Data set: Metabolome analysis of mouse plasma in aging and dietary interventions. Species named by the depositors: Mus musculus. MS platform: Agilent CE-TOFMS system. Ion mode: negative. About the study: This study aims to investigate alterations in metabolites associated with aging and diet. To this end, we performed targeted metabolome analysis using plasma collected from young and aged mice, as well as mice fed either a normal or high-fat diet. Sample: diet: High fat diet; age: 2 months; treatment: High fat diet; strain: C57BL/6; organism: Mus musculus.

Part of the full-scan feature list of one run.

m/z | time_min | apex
92.335 | 20.61 | 3.4e3
199.165 | 20.61 | 2.9e3
60.881 | 20.61 | 2.5e3
123.992 | 20.61 | 1.7e3
120.173 | 20.63 | 7.2e3
120.715 | 20.63 | 3.0e3
58.785 | 20.64 | 4.5e3
60.121 | 20.65 | 8.8e3
60.863 | 20.65 | 2.7e3
60.206 | 20.66 | 6.8e3
199.170 | 20.66 | 2.9e3
60.944 | 20.66 | 2.4e3
118.173 | 20.66 | 1.9e3
120.243 | 20.67 | 5.4e3
121.874 | 20.68 | 1.4e3
120.511 | 20.69 | 3.8e3
60.184 | 20.70 | 7.0e3
77.022 | 20.70 | 1.4e3
144.995 | 20.71 | 2.3e3
61.427 | 20.71 | 1.9e3
60.505 | 20.74 | 4.2e3
58.740 | 20.74 | 4.2e3
118.933 | 20.74 | 1.9e3
118.350 | 20.74 | 1.9e3
118.844 | 20.74 | 1.6e3
121.714 | 20.74 | 1.6e3
118.324 | 20.75 | 2.0e3
118.388 | 20.75 | 1.9e3
61.947 | 20.76 | 1.4e3
92.133 | 20.77 | 1.0e4
60.654 | 20.77 | 3.4e3
123.989 | 20.77 | 1.6e3
121.624 | 20.77 | 1.5e3
199.170 | 20.78 | 2.8e3
92.358 | 20.81 | 3.1e3
60.777 | 20.81 | 3.0e3
124.035 | 20.81 | 1.9e3
60.184 | 20.84 | 6.9e3
194.988 | 20.84 | 2.5e3
61.664 | 20.85 | 1.6e3
118.173 | 20.86 | 1.9e3
342.087 | 20.87 | 1.7e3
61.810 | 20.87 | 1.5e3
59.860 | 20.88 | 8.7e3
60.166 | 20.88 | 7.1e3
60.518 | 20.88 | 4.0e3
61.687 | 20.89 | 1.5e3
58.647 | 20.90 | 3.8e3
118.362 | 20.90 | 1.9e3
60.401 | 20.91 | 4.4e3
58.601 | 20.93 | 3.8e3
61.090 | 20.93 | 3.3e3
92.469 | 20.93 | 2.2e3
118.933 | 20.93 | 1.8e3
118.565 | 20.93 | 1.7e3
89.025 | 20.93 | 1.6e3
119.841 | 20.94 | 8.3e3
120.281 | 20.94 | 5.2e3
118.659 | 20.94 | 1.7e3
118.844 | 20.96 | 1.5e3
60.116 | 20.97 | 8.9e3
121.381 | 20.97 | 1.8e3
121.458 | 20.97 | 1.7e3
117.984 | 20.97 | 1.6e3
92.146 | 20.98 | 1.1e4
92.688 | 20.98 | 1.5e3
58.762 | 20.99 | 4.2e3
144.996 | 20.99 | 2.2e3
118.148 | 20.99 | 1.9e3
118.921 | 20.99 | 1.8e3
121.746 | 20.99 | 1.5e3
60.364 | 21.00 | 5.0e3
194.984 | 21.00 | 2.9e3
120.932 | 21.00 | 2.4e3
60.121 | 21.02 | 8.7e3
61.158 | 21.02 | 2.5e3
61.920 | 21.02 | 1.4e3
307.118 | 21.03 | 3.0e3
94.991 | 21.03 | 1.8e3
58.736 | 21.05 | 4.2e3
60.826 | 21.05 | 2.8e3
60.881 | 21.05 | 2.8e3
194.988 | 21.05 | 2.6e3
118.489 | 21.05 | 2.0e3
120.677 | 21.06 | 3.0e3
106.025 | 21.06 | 1.6e3
124.035 | 21.06 | 1.6e3
120.804 | 21.08 | 2.8e3
60.931 | 21.08 | 2.5e3
118.097 | 21.08 | 2.0e3
121.259 | 21.09 | 2.1e3
121.508 | 21.09 | 1.8e3
61.117 | 21.13 | 2.7e3
92.643 | 21.13 | 1.5e3
120.613 | 21.15 | 3.4e3
61.276 | 21.15 | 2.2e3
121.778 | 21.16 | 1.5e3
65.998 | 21.17 | 1.4e3
307.118 | 21.18 | 2.9e3
77.023 | 21.18 | 1.8e3
59.940 | 21.19 | 7.4e3
60.455 | 21.20 | 4.3e3
122.042 | 21.22 | 2.5e3
120.932 | 21.22 | 2.5e3
120.900 | 21.23 | 2.5e3
120.173 | 21.24 | 7.1e3
92.336 | 21.24 | 3.2e3
120.958 | 21.24 | 2.3e3
59.787 | 21.25 | 1.0e4
60.360 | 21.25 | 5.0e3
121.194 | 21.25 | 2.4e3
94.995 | 21.27 | 1.6e3
73.031 | 21.27 | 1.4e3
120.753 | 21.28 | 2.8e3
120.715 | 21.29 | 3.0e3
121.599 | 21.29 | 1.7e3
118.754 | 21.29 | 1.6e3
60.582 | 21.30 | 3.5e3
121.701 | 21.30 | 1.6e3
60.437 | 21.32 | 4.3e3
121.573 | 21.32 | 1.7e3
60.718 | 21.33 | 3.1e3
682.030 | 21.33 | 1.5e3
61.851 | 21.33 | 1.4e3
118.122 | 21.34 | 1.8e3
92.133 | 21.35 | 1.0e4
92.224 | 21.35 | 4.2e3
60.477 | 21.35 | 4.1e3
121.380 | 21.35 | 1.8e3
121.483 | 21.35 | 1.7e3
61.824 | 21.35 | 1.4e3
61.090 | 21.37 | 3.1e3
194.988 | 21.37 | 3.0e3
344.977 | 21.37 | 1.8e3
60.166 | 21.38 | 6.7e3
58.900 | 21.38 | 4.1e3
123.989 | 21.38 | 2.2e3
120.408 | 21.40 | 4.4e3
106.025 | 21.40 | 1.9e3
60.872 | 21.42 | 2.8e3
92.520 | 21.42 | 2.0e3
91.036 | 21.42 | 1.7e3
59.846 | 21.43 | 9.3e3
62.028 | 21.44 | 2.3e3
124.035 | 21.44 | 1.9e3
58.972 | 21.45 | 4.3e3
120.912 | 21.45 | 2.5e3
61.281 | 21.45 | 2.1e3
120.395 | 21.46 | 4.5e3
60.700 | 21.46 | 3.2e3
120.690 | 21.46 | 3.1e3
121.778 | 21.46 | 1.4e3
92.291 | 21.47 | 3.8e3
121.284 | 21.47 | 2.2e3
61.815 | 21.47 | 1.5e3
92.357 | 21.48 | 3.0e3
92.509 | 21.48 | 2.0e3
60.600 | 21.49 | 3.5e3
60.672 | 21.49 | 3.3e3
61.445 | 21.49 | 2.0e3
58.937 | 21.51 | 4.6e3
61.094 | 21.51 | 3.2e3
60.808 | 21.51 | 2.8e3
118.122 | 21.51 | 1.8e3
121.252 | 21.52 | 2.0e3
119.987 | 21.53 | 6.5e3
60.876 | 21.53 | 2.9e3
120.919 | 21.53 | 2.5e3
61.431 | 21.53 | 2.0e3
121.143 | 21.54 | 2.8e3
62.027 | 21.54 | 2.4e3
144.991 | 21.54 | 2.4e3
118.502 | 21.54 | 2.0e3
120.574 | 21.55 | 3.5e3
118.933 | 21.55 | 1.8e3
120.268 | 21.56 | 5.4e3
60.401 | 21.56 | 4.4e3
122.041 | 21.56 | 2.6e3
194.984 | 21.57 | 3.0e3
118.016 | 21.57 | 1.8e3
58.576 | 21.58 | 3.4e3
58.941 | 21.59 | 4.6e3
123.989 | 21.59 | 1.9e3
60.206 | 21.61 | 6.3e3
92.218 | 21.62 | 4.2e3
58.669 | 21.62 | 4.0e3
118.173 | 21.62 | 1.9e3
61.408 | 21.62 | 1.9e3
60.166 | 21.63 | 7.0e3
121.176 | 21.63 | 2.3e3
118.438 | 21.63 | 1.9e3
117.929 | 21.63 | 1.5e3
119.924 | 21.64 | 7.0e3
61.158 | 21.64 | 2.5e3
92.229 | 21.66 | 4.5e3
60.211 | 21.67 | 6.4e3
92.369 | 21.67 | 2.8e3
118.217 | 21.67 | 2.0e3
118.679 | 21.67 | 1.8e3
121.656 | 21.67 | 1.5e3
121.310 | 21.68 | 2.0e3
92.588 | 21.68 | 1.7e3
60.618 | 21.69 | 3.5e3
194.988 | 21.69 | 2.8e3
60.931 | 21.69 | 2.6e3
106.025 | 21.69 | 1.9e3
123.993 | 21.69 | 1.8e3
60.690 | 21.71 | 3.2e3
60.954 | 21.71 | 2.5e3
118.793 | 21.71 | 1.6e3
121.772 | 21.72 | 1.4e3
61.856 | 21.74 | 1.5e3
60.337 | 21.76 | 5.0e3
106.021 | 21.76 | 1.9e3
121.445 | 21.76 | 1.7e3
120.549 | 21.77 | 3.5e3
121.842 | 21.77 | 1.5e3
150.048 | 21.77 | 1.4e3
120.984 | 21.78 | 2.3e3
59.941 | 21.82 | 7.6e3
60.451 | 21.82 | 4.3e3
94.991 | 21.82 | 1.9e3
118.927 | 21.82 | 1.7e3
61.646 | 21.82 | 1.6e3
60.229 | 21.83 | 6.0e3
61.117 | 21.83 | 2.6e3
61.783 | 21.83 | 1.5e3
59.895 | 21.84 | 8.5e3
60.391 | 21.84 | 4.7e3
118.729 | 21.84 | 1.6e3
59.841 | 21.85 | 9.1e3
194.984 | 21.85 | 2.9e3
144.991 | 21.86 | 2.5e3
119.898 | 21.87 | 7.2e3
60.781 | 21.87 | 3.0e3
60.166 | 21.88 | 6.8e3
61.509 | 21.88 | 1.8e3
77.996 | 21.89 | 4.2e3
61.158 | 21.89 | 2.5e3
61.545 | 21.89 | 1.8e3
61.824 | 21.89 | 1.4e3
120.754 | 21.91 | 2.9e3
61.627 | 21.91 | 1.6e3
120.173 | 21.92 | 7.2e3
58.615 | 21.92 | 3.6e3
120.715 | 21.92 | 2.9e3
60.799 | 21.92 | 2.9e3
120.741 | 21.93 | 2.9e3
121.778 | 21.93 | 1.5e3
60.419 | 21.94 | 4.8e3
60.908 | 21.95 | 2.8e3
91.036 | 21.95 | 2.0e3
118.743 | 21.96 | 1.6e3
92.190 | 21.97 | 4.8e3
92.313 | 21.97 | 3.1e3
121.714 | 21.97 | 1.6e3
61.700 | 21.97 | 1.4e3
58.972 | 21.98 | 4.4e3
59.913 | 22.00 | 8.1e3
58.820 | 22.02 | 4.3e3
120.447 | 22.02 | 4.2e3
58.704 | 22.03 | 4.3e3
120.555 | 22.03 | 3.5e3
65.998 | 22.03 | 1.5e3
94.016 | 22.06 | 4.5e3
124.035 | 22.06 | 1.7e3
123.989 | 22.06 | 1.5e3
60.137 | 22.07 | 8.6e3
62.028 | 22.08 | 2.3e3
682.023 | 22.08 | 1.6e3
94.995 | 22.08 | 1.6e3
72.997 | 22.11 | 1.5e3
60.545 | 22.12 | 3.9e3
60.509 | 22.12 | 3.8e3
61.194 | 22.12 | 2.3e3
118.122 | 22.12 | 1.9e3
60.681 | 22.13 | 3.2e3
60.931 | 22.13 | 2.5e3
118.463 | 22.14 | 1.8e3
92.627 | 22.14 | 1.5e3
77.022 | 22.14 | 1.5e3
119.930 | 22.15 | 6.9e3
144.991 | 22.15 | 2.6e3
294.981 | 22.15 | 2.1e3
92.671 | 22.15 | 1.5e3
120.173 | 22.16 | 7.3e3
120.945 | 22.16 | 2.5e3
60.908 | 22.16 | 2.4e3
121.476 | 22.16 | 1.8e3
194.989 | 22.17 | 2.8e3
120.498 | 22.18 | 3.8e3
59.913 | 22.20 | 7.8e3
60.184 | 22.21 | 6.7e3
60.256 | 22.23 | 5.5e3
94.016 | 22.23 | 4.4e3
60.582 | 22.23 | 3.5e3
92.291 | 22.23 | 3.5e3
92.314 | 22.23 | 3.1e3
123.993 | 22.23 | 1.9e3
94.992 | 22.23 | 1.6e3
61.090 | 22.25 | 3.3e3
92.352 | 22.25 | 3.2e3
154.999 | 22.25 | 1.8e3
120.190 | 22.26 | 6.9e3
120.568 | 22.27 | 3.7e3
60.274 | 22.28 | 5.6e3
72.994 | 22.30 | 1.4e3
120.594 | 22.32 | 3.3e3
120.792 | 22.32 | 2.7e3
61.637 | 22.32 | 1.6e3
61.810 | 22.32 | 1.4e3
120.491 | 22.33 | 4.0e3
61.605 | 22.33 | 1.7e3
120.530 | 22.34 | 3.6e3
60.858 | 22.34 | 2.8e3
61.226 | 22.34 | 2.4e3
118.375 | 22.34 | 1.9e3
118.755 | 22.34 | 1.7e3
60.166 | 22.35 | 7.0e3
124.035 | 22.36 | 1.6e3
92.677 | 22.37 | 1.5e3
92.190 | 22.38 | 4.6e3
118.495 | 22.38 | 1.9e3
120.952 | 22.41 | 2.4e3
61.719 | 22.41 | 1.5e3
61.806 | 22.41 | 1.4e3
60.337 | 22.42 | 4.9e3
118.818 | 22.42 | 1.6e3
60.301 | 22.44 | 5.1e3
60.455 | 22.44 | 4.3e3
62.024 | 22.44 | 2.4e3
124.040 | 22.44 | 1.6e3
65.999 | 22.44 | 1.4e3
120.434 | 22.45 | 4.2e3
118.362 | 22.45 | 2.0e3
120.869 | 22.47 | 2.6e3
60.963 | 22.47 | 2.4e3
144.991 | 22.48 | 2.3e3
60.636 | 22.50 | 3.3e3
120.792 | 22.50 | 2.8e3
118.015 | 22.50 | 1.8e3
121.515 | 22.50 | 1.7e3
92.133 | 22.51 | 1.0e4
120.964 | 22.51 | 2.5e3
60.926 | 22.51 | 2.5e3
123.989 | 22.51 | 1.6e3
92.191 | 22.54 | 5.5e3
60.292 | 22.54 | 5.4e3
60.808 | 22.54 | 2.8e3
118.110 | 22.54 | 2.0e3
118.407 | 22.54 | 1.7e3
61.591 | 22.54 | 1.6e3
120.173 | 22.55 | 7.0e3
61.673 | 22.55 | 1.6e3
94.996 | 22.56 | 1.6e3
58.651 | 22.57 | 3.8e3
194.984 | 22.57 | 3.0e3
61.267 | 22.57 | 2.2e3
61.549 | 22.57 | 1.7e3
65.997 | 22.57 | 1.4e3
120.581 | 22.60 | 3.5e3
118.286 | 22.60 | 2.0e3
94.018 | 22.62 | 4.1e3
121.278 | 22.62 | 2.1e3
118.958 | 22.62 | 1.7e3
150.043 | 22.62 | 1.5e3
120.945 | 22.64 | 2.5e3
58.838 | 22.65 | 4.2e3
60.872 | 22.65 | 2.6e3
61.742 | 22.65 | 1.6e3
60.695 | 22.66 | 3.2e3
194.988 | 22.66 | 2.9e3
118.501 | 22.66 | 1.8e3
60.528 | 22.69 | 3.9e3
120.741 | 22.69 | 3.1e3
61.094 | 22.69 | 3.1e3
60.890 | 22.69 | 2.5e3
144.990 | 22.69 | 2.4e3
61.163 | 22.69 | 2.3e3
118.933 | 22.69 | 1.7e3
119.720 | 22.70 | 1.0e4
60.166 | 22.70 | 6.7e3
120.920 | 22.70 | 2.4e3
118.185 | 22.70 | 2.0e3
344.977 | 22.70 | 1.6e3
60.727 | 22.71 | 3.0e3
121.804 | 22.71 | 1.4e3
60.148 | 22.72 | 6.9e3
60.206 | 22.72 | 6.5e3
106.025 | 22.72 | 1.6e3
94.991 | 22.73 | 1.7e3
58.522 | 22.74 | 2.6e3
61.281 | 22.74 | 2.2e3
120.281 | 22.75 | 5.1e3
61.591 | 22.75 | 1.8e3
120.173 | 22.76 | 7.0e3
120.210 | 22.76 | 6.0e3
120.984 | 22.76 | 2.4e3
118.666 | 22.76 | 1.7e3
62.028 | 22.77 | 2.3e3
